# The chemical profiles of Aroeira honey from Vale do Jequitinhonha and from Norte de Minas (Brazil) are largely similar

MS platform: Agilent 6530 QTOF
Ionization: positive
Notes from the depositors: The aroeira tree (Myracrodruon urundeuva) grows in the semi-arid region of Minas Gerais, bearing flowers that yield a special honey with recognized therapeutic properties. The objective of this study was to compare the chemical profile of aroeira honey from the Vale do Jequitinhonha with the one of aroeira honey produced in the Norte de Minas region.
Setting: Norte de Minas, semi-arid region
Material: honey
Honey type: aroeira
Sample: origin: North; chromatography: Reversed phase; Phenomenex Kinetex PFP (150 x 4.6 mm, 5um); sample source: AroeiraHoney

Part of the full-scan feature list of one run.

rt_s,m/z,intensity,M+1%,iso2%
628,382.149,1.1e3,-,-
628,195.033,3.3e3,-,-
628,343.172,2.9e3,-,-
628,200.059,2.8e3,-,-
628,287.110,2.3e3,-,-
628,335.102,1.9e3,-,-
628,351.167,1.8e3,-,-
628,329.170,1.7e3,-,-
628,158.154,1.6e3,-,-
628,373.151,1.4e3,-,-
628,303.144,1.2e3,-,-
628,449.788,1.1e3,-,-
629,312.166,2.2e3,-,-
629,391.284,2.0e3,-,-
629,263.127,2.0e3,-,-
629,184.090,1.2e3,-,-
629,328.141,1.2e3,-,-
629,439.150,1.1e3,-,-
629,123.116,4.0e3,-,-
629,371.159,2.6e3,-,-
629,291.115,1.8e3,-,-
629,167.061,1.7e3,-,-
629,114.091,1.6e3,-,-
629,151.077,1.2e3,-,-
630,335.105,2.2e3,-,-
630,200.061,2.0e3,-,-
630,261.124,1.8e3,-,-
630,219.059,1.7e3,-,-
630,289.158,1.1e3,-,-
630,388.130,1.4e3,-,-
630,351.132,1.4e3,-,-
631,148.075,1.3e3,-,-
631,141.957,1.3e3,-,-
631,539.270,1.3e3,-,-
631,138.089,2.0e3,-,-
631,265.025,1.5e3,-,-
632,209.152,3.2e3,-,-
632,374.196,2.2e3,35,-
632,517.223,2.1e3,-,-
632,125.096,1.7e3,-,-
632,151.111,1.4e3,-,-
632,249.147,2.1e3,-,-
632,303.176,1.8e3,-,-
632,167.034,1.5e3,-,-
633,209.155,2.9e3,-,-
633,131.085,1.4e3,-,-
633,317.123,1.3e3,-,-
633,249.108,1.1e3,-,-
633,317.157,4.1e3,-,-
633,241.943,2.7e3,-,-
633,376.130,1.1e3,-,-
634,199.065,2.4e3,-,-
634,144.176,2.2e3,-,-
634,105.033,1.1e3,-,-
634,197.049,2.7e3,-,-
634,311.104,2.5e3,-,-
634,441.302,1.1e3,-,-
635,217.106,2.0e3,-,-
635,317.116,1.4e3,-,-
635,123.080,1.2e3,-,-
635,311.142,1.2e3,-,-
635,279.159,1.2e3,-,-
635,371.162,1.4e3,-,-
635,150.128,1.3e3,-,-
636,173.080,2.8e3,-,-
636,179.142,2.7e3,-,-
636,441.801,1.7e3,-,-
636,367.067,1.7e3,-,-
636,281.091,1.7e3,-,-
636,155.071,1.2e3,-,-
636,273.122,1.1e3,-,-
637,339.134,4.4e3,32,-
637,281.095,1.9e3,-,-
637,287.108,1.1e3,-,-
637,303.178,1.5e3,-,-
637,201.123,1.3e3,-,-
638,256.966,1.9e3,-,-
638,315.156,1.3e3,-,-
638,215.128,1.3e3,-,-
638,251.124,4.5e3,-,-
638,186.043,3.8e3,-,-
638,235.044,3.6e3,21,29
638,167.068,3.0e3,-,-
638,177.021,2.9e3,-,-
638,379.109,1.7e3,-,-
638,460.276,1.7e3,-,-
639,355.103,4.9e3,39,-
639,189.049,2.7e3,-,-
639,417.085,2.2e3,-,-
639,407.057,2.2e3,-,-
639,240.995,2.0e3,-,-
639,371.080,1.8e3,-,-
639,266.993,1.8e3,-,-
639,150.091,1.6e3,-,-
639,193.122,1.2e3,-,-
639,150.122,1.2e3,-,-
639,211.031,1.0e3,-,-
639,329.172,1.7e3,-,-
639,365.119,1.5e3,-,-
639,181.077,1.3e3,-,-
639,475.324,1.1e3,-,-
639,345.187,1.1e3,-,-
640,133.100,1.4e3,-,-
640,225.016,1.3e3,-,-
640,280.098,1.3e3,-,-
640,104.107,1.1e3,-,-
640,123.098,3.1e3,-,-
640,517.226,2.9e3,40,-
640,401.111,2.3e3,-,-
640,210.124,2.1e3,-,-
640,213.041,1.6e3,-,-
640,265.023,1.3e3,-,-
640,353.152,1.2e3,-,-
641,128.950,2.0e3,-,-
641,111.089,1.4e3,-,-
641,345.153,2.6e3,-,-
641,127.071,1.3e3,-,-
642,167.062,1.4e3,-,-
642,145.074,1.0e3,-,-
642,455.181,4.2e3,35,-
642,273.093,1.1e3,-,-
643,281.034,4.6e3,-,-
643,263.087,2.1e3,-,-
643,379.101,1.8e3,-,-
643,109.011,1.4e3,-,-
643,311.142,1.2e3,-,-
643,221.039,1.1e3,-,-
643,219.060,4.0e3,-,-
643,383.124,3.9e3,23,-
643,161.059,2.7e3,-,-
643,453.086,2.4e3,-,-
643,220.095,1.8e3,-,-
643,261.121,1.7e3,-,-
643,547.199,1.7e3,-,-
643,564.359,1.7e3,-,-
643,351.135,1.5e3,-,-
643,281.095,1.4e3,-,-
643,547.333,1.3e3,-,-
643,251.152,1.2e3,-,-
643,349.184,1.1e3,-,-
643,292.987,1.1e3,-,-
644,223.004,4.4e3,17,-
644,105.069,3.2e3,-,-
644,134.070,3.0e3,-,-
644,179.069,2.9e3,-,-
644,135.079,2.9e3,-,-
644,324.135,2.5e3,-,-
644,221.092,1.8e3,-,-
644,627.174,1.7e3,-,-
644,318.159,1.5e3,-,-
644,240.971,1.3e3,-,-
644,353.156,1.2e3,-,-
644,421.153,1.2e3,-,-
644,118.041,1.2e3,-,-
644,151.074,4.8e3,15,-
644,265.054,3.6e3,31,-
644,189.065,2.2e3,-,-
644,119.048,2.0e3,-,-
644,333.002,1.8e3,-,-
644,401.177,1.5e3,-,-
644,245.078,1.5e3,-,-
644,120.055,1.4e3,-,-
644,251.156,1.3e3,-,-
644,268.109,1.1e3,-,-
645,211.026,1.4e3,-,-
645,297.240,1.4e3,-,-
645,190.047,1.3e3,-,-
645,107.049,1.3e3,-,-
645,361.142,1.2e3,-,-
645,121.100,1.2e3,-,-
645,148.075,1.7e3,-,-
645,279.119,1.2e3,-,-
645,105.032,1.0e3,-,-
646,176.070,3.1e3,-,-
646,244.941,1.8e3,-,-
646,373.182,2.1e3,-,-
646,223.092,2.1e3,-,-
646,280.095,1.8e3,-,-
646,289.125,1.2e3,-,-
647,391.282,2.2e3,-,-
647,214.016,1.9e3,-,-
647,303.149,1.7e3,-,-
647,103.053,1.7e3,-,-
647,346.128,1.5e3,-,-
647,317.116,1.5e3,-,-
647,170.996,1.3e3,-,-
647,119.082,1.2e3,-,-
647,162.111,1.2e3,-,-
647,363.133,3.1e3,31,-
647,285.123,2.4e3,-,-
647,371.125,2.3e3,-,-
647,260.021,1.9e3,-,-
647,295.148,1.2e3,-,-
648,165.054,3.5e3,-,-
648,144.174,2.0e3,-,-
648,346.125,1.9e3,-,-
648,145.076,1.4e3,-,-
648,150.126,1.4e3,-,-
648,249.140,1.3e3,-,-
648,348.122,1.1e3,-,-
